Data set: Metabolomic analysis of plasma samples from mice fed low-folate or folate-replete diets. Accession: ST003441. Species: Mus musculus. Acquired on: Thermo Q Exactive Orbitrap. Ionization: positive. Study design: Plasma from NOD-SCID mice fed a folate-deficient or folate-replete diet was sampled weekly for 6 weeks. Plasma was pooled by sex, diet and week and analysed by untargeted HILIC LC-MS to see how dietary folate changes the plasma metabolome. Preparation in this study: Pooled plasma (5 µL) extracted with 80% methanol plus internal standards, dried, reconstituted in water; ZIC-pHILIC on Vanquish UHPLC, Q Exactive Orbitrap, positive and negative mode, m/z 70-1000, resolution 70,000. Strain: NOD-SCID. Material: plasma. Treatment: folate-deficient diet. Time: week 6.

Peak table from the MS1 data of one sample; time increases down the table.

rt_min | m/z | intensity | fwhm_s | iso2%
5.00 | 140.079 | 4.2e5 | 17 | -
5.00 | 190.086 | 3.1e5 | 15 | -
5.00 | 883.776 | 2.3e5 | 13 | -
5.00 | 176.105 | 1.9e5 | 8 | -
5.00 | 212.175 | 1.9e5 | 11 | -
5.00 | 129.100 | 1.8e5 | 17 | -
5.00 | 84.508 | 1.7e5 | 31 | -
5.00 | 176.120 | 1.7e5 | 18 | -
5.00 | 91.054 | 1.5e5 | 26 | -
5.00 | 77.038 | 1.3e5 | 17 | -
5.00 | 146.081 | 1.3e5 | 62 | -
5.00 | 217.140 | 1.3e5 | 19 | -
5.00 | 178.118 | 1.2e5 | 21 | -
5.00 | 215.103 | 1.0e5 | 41 | -
5.00 | 297.160 | 9.8e4 | 80 | -
5.00 | 176.052 | 8.6e4 | 12 | -
5.00 | 280.121 | 8.4e4 | 26 | -
5.00 | 422.184 | 8.2e4 | 16 | -
5.00 | 92.638 | 7.4e4 | 10 | -
5.00 | 125.096 | 6.5e4 | 17 | -
5.00 | 836.544 | 5.8e4 | 7 | -
5.02 | 883.108 | 4.8e5 | 12 | -
5.02 | 83.060 | 4.8e5 | 5 | -
5.02 | 215.094 | 2.9e5 | 42 | -
5.02 | 327.008 | 2.5e5 | 383 | -
5.02 | 212.082 | 2.0e5 | 36 | -
5.02 | 144.081 | 1.9e5 | 19 | -
5.02 | 199.117 | 1.9e5 | 19 | -
5.02 | 152.108 | 1.5e5 | 13 | -
5.02 | 175.116 | 1.4e5 | 13 | -
5.02 | 244.064 | 1.3e5 | 21 | -
5.02 | 558.323 | 1.3e5 | 13 | -
5.02 | 113.035 | 1.2e5 | 15 | -
5.02 | 167.107 | 7.2e4 | 16 | -
5.02 | 92.676 | 5.8e4 | 12 | -
5.02 | 271.118 | 5.7e4 | 18 | -
5.04 | 131.049 | 6.7e5 | 20 | -
5.04 | 158.090 | 4.2e5 | 17 | -
5.04 | 120.085 | 3.5e5 | 18 | -
5.04 | 93.070 | 2.2e5 | 18 | -
